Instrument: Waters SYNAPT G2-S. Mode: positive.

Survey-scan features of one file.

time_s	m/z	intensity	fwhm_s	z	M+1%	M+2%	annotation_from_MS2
343	276.157	7.4e3	37	-	-	-
343	269.134	2.8e3	20	-	-	-
343	125.095	2.6e3	16	-	-	-
346	267.119	1.9e4	28	-	-	-
346	454.203	8.9e3	15	-	-	-
346	271.203	8.7e3	15	-	-	-
346	207.100	5.5e3	20	-	-	-
346	249.109	3.9e3	17	-	-	-
351	303.193	1.7e4	20	-	-	-
351	285.183	1.3e4	12	-	-	-
351	365.190	1.2e4	15	-	-	-
351	239.177	6.2e3	17	-	-	-
351	473.196	2.5e3	24	-	-	-
355	565.256	6.0e4	17	-	-	-	C27H42NaO11+
355	450.171	1.4e4	20	-	-	-
355	463.153	1.0e4	17	-	-	-
355	298.199	7.3e3	17	-	-	-
355	507.253	6.9e3	25	1	37	-
355	423.160	6.4e3	17	-	-	-
355	341.118	4.5e3	17	1	21	-
355	431.179	3.6e3	28	-	-	-
355	223.094	3.5e3	24	-	-	-
355	151.074	3.4e3	20	-	-	-
355	229.141	3.3e3	17	-	-	-
355	372.235	3.1e3	17	-	-	-
355	282.109	2.8e3	29	-	-	-
355	551.276	2.4e3	25	-	-	-
355	440.163	2.3e3	15	-	-	-
358	330.225	1.5e5	12	1	17	-
358	369.149	8.7e3	24	-	-	-
358	293.134	5.0e3	20	-	-	-
358	247.131	4.2e3	15	-	-	-
358	229.121	4.0e3	15	-	-	-
358	352.207	2.7e3	29	-	-	-
358	203.069	2.5e3	24	-	-	-
358	203.105	2.4e3	24	-	-	-
358	201.126	2.4e3	20	-	-	-
363	253.141	1.5e4	32	-	-	-
363	501.225	1.5e4	20	-	-	-
363	314.219	1.0e4	25	-	-	-
363	430.290	7.4e3	29	-	-	-
363	334.197	6.4e3	20	-	-	-
363	275.123	6.3e3	17	-	-	-
363	411.196	6.1e3	12	-	-	-
363	221.152	2.4e3	54	-	-	-
366	347.219	1.2e5	22	-	-	-
366	464.187	9.5e4	22	1	22	-	C23H30NO9+
366	329.209	5.5e4	20	-	-	-
366	145.064	4.7e4	17	-	-	-
366	455.184	1.6e4	17	1	23	-
366	115.054	1.1e4	17	-	-	-
366	249.110	7.4e3	17	-	-	-
366	299.198	7.1e3	17	-	-	-
366	455.221	7.0e3	17	1	12	-
366	247.092	7.0e3	22	-	-	-
366	486.168	5.8e3	32	-	-	-
366	131.085	5.5e3	25	-	-	-
366	117.069	5.1e3	17	-	-	-
366	163.074	5.0e3	17	-	-	-
366	287.198	4.9e3	37	-	-	-
366	269.188	4.0e3	20	-	-	-
366	189.089	3.8e3	29	-	-	-
366	147.079	3.7e3	22	-	-	-
366	207.100	3.5e3	37	-	-	-
366	105.069	3.0e3	34	-	-	-
366	471.215	3.0e3	22	-	-	-
366	161.095	2.9e3	25	-	-	-
366	119.085	2.7e3	73	-	-	-
371	300.215	1.0e6	13	-	-	-
371	457.200	6.3e4	13	-	-	-
371	263.124	9.4e3	37	-	-	-
371	322.197	6.8e3	32	-	-	-
371	205.157	4.2e3	13	-	-	-
371	549.261	3.9e3	17	-	-	-
371	187.147	3.4e3	25	-	-	-
371	179.105	2.8e3	32	-	-	-
375	411.159	3.3e4	17	-	-	-
375	297.165	1.1e4	17	-	-	-
375	235.129	9.5e3	17	-	-	-
375	223.168	7.7e3	17	-	-	-
375	605.250	7.5e3	12	1	29	-
375	237.108	7.1e3	12	-	-	-
375	477.169	6.5e3	17	1	43	-
375	437.175	5.6e3	17	-	-	-
375	237.086	4.7e3	29	-	-	-
375	195.137	4.5e3	17	-	-	-
375	409.143	3.7e3	24	-	-	-
375	281.170	3.6e3	20	-	-	-
375	177.126	3.0e3	42	-	-	-
375	479.182	2.9e3	34	-	-	-
375	159.116	2.8e3	78	-	-	-
375	399.197	2.8e3	42	-	-	-
375	449.174	2.6e3	20	-	-	-
375	315.176	2.5e3	16	-	-	-
375	381.186	2.4e3	37	-	-	-
375	433.142	2.2e3	25	-	-	-
380	310.199	3.6e6	16	1	17	-
380	251.126	7.8e4	24	1	14	-
380	358.256	2.9e4	16	1	17	-
380	365.118	2.1e4	16	1	16	-
